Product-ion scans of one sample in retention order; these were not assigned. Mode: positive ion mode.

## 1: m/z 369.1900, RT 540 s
dominant, 30-100%	369.190, 367.177, 367.205, 123.042, 197.080, 195.102
intermediate, 5-30%	81.072, 149.045, 237.112, 293.137, 83.084, 183.100, 137.057, 165.052, 123.081, 147.075, 253.106, 309.169, 193.089, 247.135, 88.077, 171.993, 191.006, 239.097, 295.023, 177.094, 295.154, 309.212, 183.074, 201.009, 181.076, 235.145, 115.036, 211.061, 242.069, 99.050

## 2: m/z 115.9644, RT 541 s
dominant, 30-100%	115.964
intermediate, 5-30%	99.043, 75.943, 97.061, 102.945

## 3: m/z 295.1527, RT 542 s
dominant, 30-100%	295.151, 293.133, 123.082, 293.175, 137.098, 109.102
intermediate, 5-30%	179.068, 237.111, 188.082, 259.086, 123.118, 221.116, 177.090, 140.995, 165.091, 219.099, 185.994, 195.137, 235.140, 281.050, 111.087, 195.038, 195.067, 221.075, 149.131, 207.101, 183.065, 216.147, 223.131, 137.015, 85.030, 111.006, 121.107, 125.027, 235.096, 293.104

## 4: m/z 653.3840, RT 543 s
dominant, 30-100%	653.384
intermediate, 5-30%	123.042, 255.124, 121.063, 183.062, 399.197, 193.081, 253.105, 269.141, 277.147, 111.079, 223.092, 101.058, 346.159, 163.112, 132.101, 165.091, 207.100, 223.129, 146.091, 192.118, 465.204, 179.113, 199.054, 329.159, 379.173, 577.212, 83.049, 195.109, 205.992, 237.118
minor, 0-5%	219.093, 287.142, 548.481, 127.047, 155.033

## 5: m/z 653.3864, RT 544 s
dominant, 30-100%	653.389
intermediate, 5-30%	121.102, 289.172, 123.046, 197.080, 123.120, 183.074, 369.184, 547.443, 295.115, 233.164, 345.151, 329.154, 407.210, 371.181, 253.114, 330.159, 387.219, 131.068, 243.234, 268.093, 109.101, 207.133, 291.242, 391.218, 169.082, 327.146, 392.100, 81.071, 136.063
minor, 0-5%	157.084, 163.108, 202.083, 263.173, 263.262, 283.119

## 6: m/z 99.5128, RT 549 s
dominant, 30-100%	88.005, 97.009, 79.001
intermediate, 5-30%	89.003, 98.007, 80.972, 79.997, 83.080

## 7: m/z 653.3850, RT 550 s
dominant, 30-100%	653.388
intermediate, 5-30%	403.193, 195.099, 123.042, 295.151, 177.090, 650.373, 141.089, 365.192, 651.284, 237.117
minor, 0-5%	139.072, 207.102, 285.162, 137.058, 184.982, 209.084, 323.153, 651.357, 369.212, 607.375, 125.060, 309.134, 383.166, 651.404, 311.156, 333.366, 367.156, 149.079, 223.093, 327.161, 154.022, 325.165, 411.184, 539.750, 121.061

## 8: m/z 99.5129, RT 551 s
dominant, 30-100%	97.011, 88.006
intermediate, 5-30%	98.007, 83.998, 83.086, 79.001, 80.002, 87.005, 89.007
minor, 0-5%	97.071

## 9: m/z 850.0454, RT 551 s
dominant, 30-100%	807.997
intermediate, 5-30%	850.057, 809.004, 123.042, 245.938, 181.085, 675.987, 246.924, 228.915, 248.916, 227.925, 179.103, 197.075, 847.426
minor, 0-5%	355.149, 477.237, 247.930, 543.955, 221.110, 201.043, 317.941, 165.943, 299.923, 415.190, 676.993, 265.107, 115.083, 329.147, 269.073, 393.276, 462.163, 234.965, 459.229, 449.964, 208.921, 211.091

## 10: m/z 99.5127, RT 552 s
dominant, 30-100%	97.010, 88.006, 98.008, 89.003
intermediate, 5-30%	79.002, 83.086, 83.995, 79.997, 88.889

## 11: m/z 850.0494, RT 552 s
dominant, 30-100%	808.001
intermediate, 5-30%	808.998, 123.041, 245.934, 675.968, 850.042, 299.929, 248.919, 212.915, 246.921, 655.973, 228.910, 227.928, 236.960
minor, 0-5%	181.083, 459.215, 543.968, 255.108, 796.786, 165.088, 263.132, 297.934, 417.190, 413.220, 145.103, 247.931, 251.125, 124.082, 240.109, 451.957, 123.081, 188.997, 230.913, 359.945, 155.102, 99.085

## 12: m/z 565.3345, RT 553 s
dominant, 30-100%	565.339
intermediate, 5-30%	282.278, 563.282, 323.216, 96.089, 195.106, 137.099, 563.322, 505.408, 277.138, 97.065, 181.080, 95.085, 383.193, 231.016, 209.077, 323.159
minor, 0-5%	310.306, 219.128, 214.082, 223.092, 305.175, 348.196, 297.129, 207.137, 265.116, 159.113, 180.980, 275.204, 299.307, 111.119, 279.171, 449.305, 485.222, 75.044, 161.093

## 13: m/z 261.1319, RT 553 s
dominant, 30-100%	261.131
intermediate, 5-30%	165.099, 201.116, 250.905, 116.059, 149.065, 176.004, 97.063, 137.085, 189.068, 95.081, 115.964, 131.068, 193.019, 123.077
minor, 0-5%	113.064, 170.047, 233.894, 259.082, 219.020

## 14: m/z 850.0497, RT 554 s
dominant, 30-100%	807.998
intermediate, 5-30%	809.001, 850.059, 245.937, 675.979, 195.104, 847.418, 693.991, 197.077, 209.082, 211.098, 319.931, 155.109, 848.410
minor, 0-5%	228.915, 583.976, 137.061, 459.242, 254.977, 531.224, 207.068, 123.077, 429.173, 80.025, 123.042, 246.924, 449.966, 255.124, 123.117, 581.972, 401.232, 515.247

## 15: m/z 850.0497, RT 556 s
dominant, 30-100%	807.999
intermediate, 5-30%	809.008, 850.051, 228.911, 123.041, 675.981, 227.926, 847.403, 846.735, 655.975, 246.921, 295.152, 223.096, 469.964, 95.048, 245.932, 847.453
minor, 0-5%	289.092, 123.080, 325.159, 563.971, 319.935, 387.196, 197.080, 138.062, 227.000, 544.962, 175.987, 212.914, 255.126, 810.001, 177.089, 323.190, 168.959, 267.123, 416.198

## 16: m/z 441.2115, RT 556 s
dominant, 30-100%	137.059, 123.043, 197.081, 237.110, 439.226, 235.135, 193.089, 99.046, 237.145, 253.108, 111.080, 177.093
intermediate, 5-30%	251.125, 123.079, 225.111, 255.087, 107.084, 139.078, 255.119, 267.122, 385.191, 179.102, 293.129, 97.065, 439.282, 181.048, 165.092, 369.187, 109.101, 164.089, 121.070, 100.116, 207.103, 80.025, 311.141, 404.193

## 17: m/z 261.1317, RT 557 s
dominant, 30-100%	261.130
intermediate, 5-30%	101.059, 126.970, 131.084, 203.090, 259.182, 217.884, 137.097, 159.126, 258.033, 192.875
minor, 0-5%	192.998, 207.139, 97.064, 201.118, 155.086, 158.994, 135.115, 204.141, 179.145, 199.152, 233.893, 132.979

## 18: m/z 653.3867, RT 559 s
dominant, 30-100%	653.385
intermediate, 5-30%	123.043, 295.154, 165.055, 137.059, 329.160, 367.180, 651.358, 123.083, 193.085, 109.101, 99.047, 155.110, 345.152
minor, 0-5%	217.101, 650.416, 313.168, 233.118, 149.135, 541.277, 135.079, 123.121, 359.168, 169.087, 398.169, 209.082, 651.279, 111.077, 311.145, 157.083, 171.103, 219.026, 651.408, 110.060, 279.157, 309.130

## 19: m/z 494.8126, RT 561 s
dominant, 30-100%	493.237, 123.042, 381.801, 471.799, 489.805, 426.797, 251.130, 139.074, 149.141, 215.793
intermediate, 5-30%	137.058, 312.807, 101.060, 190.873, 93.072, 177.090, 490.804, 115.077, 143.086, 491.338, 363.788, 365.167, 109.062, 444.811, 161.868, 251.089, 295.117, 365.212, 469.817, 113.059, 121.104, 151.073, 156.110, 207.099, 295.152, 308.132

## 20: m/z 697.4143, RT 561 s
dominant, 30-100%	697.413
intermediate, 5-30%	237.110, 311.299, 123.042, 694.451, 695.347, 137.055, 193.088, 111.080, 375.166, 95.085, 239.092, 194.997, 391.245, 108.088, 229.038, 221.120, 203.997, 235.135, 395.164, 694.376, 99.045, 183.062, 142.100, 190.020, 330.154
minor, 0-5%	341.154, 451.327, 325.161, 111.117, 85.104, 149.135, 674.969, 285.126, 312.290, 322.254

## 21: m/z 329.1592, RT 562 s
dominant, 30-100%	329.155
intermediate, 5-30%	197.084, 327.180, 327.138, 123.082, 183.063, 123.118, 263.889, 137.057, 181.085, 95.087, 97.066, 125.024, 168.109, 309.143, 154.171, 237.109, 270.146, 222.867, 239.092, 109.101, 123.045, 155.068, 192.892, 253.107, 107.088, 121.067, 111.082, 183.143, 206.993, 153.089, 196.995, 144.973, 252.124, 162.036, 193.873

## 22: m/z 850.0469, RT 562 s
dominant, 30-100%	808.002
intermediate, 5-30%	809.004, 850.040, 227.926, 675.993, 123.042, 285.130, 319.933, 543.965, 245.937, 236.963, 211.093, 248.916, 208.105, 299.921, 847.466, 113.062, 209.079, 254.975
minor, 0-5%	99.046, 228.915, 453.204, 490.252, 234.968, 676.978, 225.938, 339.934, 391.945, 267.007, 175.151, 265.019, 846.677, 355.073, 212.925, 473.230, 85.940

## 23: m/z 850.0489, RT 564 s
dominant, 30-100%	808.002
intermediate, 5-30%	809.011, 227.925, 675.986, 175.988, 245.937, 123.042, 319.940, 236.964, 543.977, 693.996
minor, 0-5%	221.116, 212.916, 299.920, 505.232, 429.213, 515.285, 283.279, 251.116

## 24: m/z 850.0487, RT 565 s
dominant, 30-100%	807.999
intermediate, 5-30%	675.991, 809.003, 228.909, 850.061, 227.927, 543.965, 563.962, 123.042, 237.108, 197.083, 810.006, 245.939, 193.118, 97.066, 328.980, 123.080
minor, 0-5%	175.988, 847.458, 137.099, 246.920, 290.930, 313.160, 299.933, 323.158, 325.159, 400.203, 137.059, 205.976, 236.962, 248.925, 185.947, 317.940, 279.163, 339.942, 268.922

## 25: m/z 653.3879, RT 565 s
dominant, 30-100%	653.388
intermediate, 5-30%	123.042, 345.154, 97.066, 221.115, 295.150, 127.078, 101.062, 123.120, 181.128, 355.158, 139.071, 296.155
minor, 0-5%	369.198, 180.109, 211.100, 337.173, 140.046, 237.113, 209.109, 293.136, 163.070, 267.120, 189.978, 197.079, 239.091, 295.117, 99.051, 137.067, 313.165, 177.098, 284.122, 651.368, 135.047, 651.437, 85.111

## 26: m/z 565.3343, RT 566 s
dominant, 30-100%	565.333
intermediate, 5-30%	310.317, 123.080, 563.405, 101.060, 123.042, 137.059, 97.062, 563.289, 283.280, 121.101, 124.088
minor, 0-5%	85.062, 563.230, 93.073, 109.065, 282.275, 261.179, 98.108, 218.117, 111.084, 341.154, 243.089, 420.280, 109.102, 169.085, 323.153, 125.084, 83.087, 155.069, 183.088, 189.971, 251.125, 123.120, 291.156, 121.064

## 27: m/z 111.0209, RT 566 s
dominant, 30-100%	88.004, 97.009, 106.015, 98.005, 78.999
intermediate, 5-30%	89.002, 109.018, 107.014, 100.013, 83.996, 79.998, 93.002
minor, 0-5%	91.007, 92.015

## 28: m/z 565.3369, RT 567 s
dominant, 30-100%	565.335
intermediate, 5-30%	299.309, 123.041, 282.278, 97.065, 99.044, 563.382, 563.276, 209.078, 155.070, 125.060, 197.078, 107.084, 124.085, 193.085, 327.340, 311.309, 153.054, 113.061, 563.553, 214.077, 391.231
minor, 0-5%	279.231, 323.166, 137.133, 207.020, 261.122, 174.988, 267.167, 96.090, 193.123, 201.038, 562.292, 135.121, 247.166, 289.038

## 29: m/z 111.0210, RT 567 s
dominant, 30-100%	97.010, 88.004, 78.999
intermediate, 5-30%	98.006, 106.015, 100.013, 89.002, 83.998, 79.998, 109.017, 107.012
minor, 0-5%	101.012, 100.995

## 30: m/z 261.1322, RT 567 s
dominant, 30-100%	261.131
intermediate, 5-30%	189.977, 155.061, 171.101
minor, 0-5%	202.115, 79.056, 150.989, 185.049, 201.116, 119.093, 232.038, 174.090, 109.103, 251.020, 146.029, 181.160, 248.016, 205.123, 217.109, 132.983, 217.910, 176.969, 192.874, 115.962, 245.095, 174.869

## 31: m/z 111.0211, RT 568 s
dominant, 30-100%	97.010, 88.005, 78.999
intermediate, 5-30%	98.007, 106.016, 89.003, 109.019, 83.996, 100.013, 101.010, 79.998
minor, 0-5%	84.995

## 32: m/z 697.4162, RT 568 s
dominant, 30-100%	697.408
intermediate, 5-30%	311.301, 113.061, 105.000, 179.107, 197.077, 429.312, 138.064, 123.042, 139.075, 223.099
minor, 0-5%	121.101, 183.067, 207.097, 85.028, 695.416, 235.103, 255.138, 287.110, 351.177, 695.368, 505.245, 215.026, 311.143, 367.213, 634.641, 109.064, 327.178, 338.110, 350.180, 181.093, 439.236, 695.326, 133.993, 231.016, 290.096

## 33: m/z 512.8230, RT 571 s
dominant, 30-100%	282.281, 123.041, 254.249, 123.082, 283.284, 271.280, 299.302, 237.111, 99.047, 253.265
intermediate, 5-30%	197.082, 101.060, 190.870, 272.276, 284.287, 163.116, 309.133, 179.070, 193.081, 295.115, 274.798, 99.083, 209.087, 510.256, 510.497, 113.060, 149.099, 322.180, 80.027, 453.805, 159.122, 184.033, 195.095, 255.118, 281.297, 151.075

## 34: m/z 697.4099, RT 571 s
dominant, 30-100%	697.411
intermediate, 5-30%	311.300, 123.083, 694.466, 157.089, 137.060, 121.101, 109.103, 123.044, 381.156, 253.103, 263.131, 107.082, 209.077, 99.080
minor, 0-5%	115.077, 625.335, 323.147, 429.304, 252.089, 255.117, 420.186, 97.065, 365.227, 371.168, 571.260, 210.034, 381.191, 197.076, 275.199, 105.003, 110.106, 181.089, 267.120, 277.135, 694.361

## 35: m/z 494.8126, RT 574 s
dominant, 30-100%	489.808, 172.861, 381.801, 274.805, 113.061, 123.079, 301.819, 493.255, 173.088, 235.100, 426.805, 290.802, 316.794, 379.807, 296.835, 361.810, 151.110, 181.081, 209.075, 312.809, 151.145
intermediate, 5-30%	99.044, 143.858, 179.881, 444.816, 492.285, 408.793, 490.814, 304.792, 453.803, 330.811, 157.011, 279.129, 149.096, 213.793, 115.075

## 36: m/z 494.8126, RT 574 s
dominant, 30-100%	381.798, 489.802, 318.794, 123.041, 172.862, 493.236
intermediate, 5-30%	493.269, 109.100, 471.801, 415.805, 253.112, 123.074, 250.089, 379.820, 246.806, 97.071, 124.085, 253.135, 424.813, 408.797, 274.804, 363.788, 115.072, 265.142, 139.076, 149.132, 290.801, 492.293, 203.859, 238.113, 381.845, 173.133, 190.878, 197.080, 173.113, 193.083

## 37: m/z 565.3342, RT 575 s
dominant, 30-100%	565.337
intermediate, 5-30%	123.041, 282.278, 97.063, 85.099, 563.299, 311.330, 137.095, 251.090, 310.308
minor, 0-5%	307.156, 115.078, 562.378, 327.329, 101.059, 299.299, 123.085, 171.099, 255.125, 563.365, 138.065, 81.073, 153.089, 279.159, 321.212, 113.061, 264.139, 151.071, 194.085, 225.183, 227.128, 485.301, 131.078, 135.082, 140.853, 181.130

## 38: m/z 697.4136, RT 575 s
dominant, 30-100%	697.411
intermediate, 5-30%	123.012, 311.292, 137.133, 271.119, 341.162, 197.079, 123.044, 353.194, 193.084, 209.081, 223.096, 395.157, 112.122, 125.060, 441.213, 353.166, 693.464, 174.993, 153.057, 138.065, 287.113, 351.170, 371.181, 105.002, 113.059
minor, 0-5%	375.294, 695.370, 288.237, 207.991, 235.094, 157.083, 309.169, 386.180, 277.143, 468.271

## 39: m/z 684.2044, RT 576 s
dominant, 30-100%	429.091, 430.093, 239.098, 123.042, 355.074
intermediate, 5-30%	359.029, 684.206, 147.067, 311.299, 225.045, 221.084, 341.026, 211.090, 295.102, 149.048, 299.059, 682.632, 307.155, 191.001, 324.986, 169.090, 681.334, 252.124, 146.108, 329.164, 148.064, 360.028, 251.126, 325.158, 381.191, 183.066, 401.987, 223.067, 313.170, 383.171, 286.998

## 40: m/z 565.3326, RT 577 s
dominant, 30-100%	565.336
intermediate, 5-30%	97.063, 310.315, 81.072, 282.280, 101.061, 123.118, 563.320, 157.088, 563.361, 123.042, 239.079, 151.076, 108.055, 251.127, 139.078, 99.044, 209.078
minor, 0-5%	164.081, 137.094, 153.053, 307.154, 111.120, 227.094, 337.167, 311.148, 123.082, 197.082, 165.053, 169.082, 562.257, 83.088, 179.103, 219.137, 461.301, 259.092

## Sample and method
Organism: Eggerthella lenta
Mass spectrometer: maXis
Preparation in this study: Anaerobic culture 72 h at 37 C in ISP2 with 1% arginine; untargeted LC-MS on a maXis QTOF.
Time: 72 h
Medium: ISP2 with 1% arginine
Strain: 1356FAA
Setting: anaerobic, 37 C
Method: maXis
Title: UCSF E lenta cultures of 30 isolates
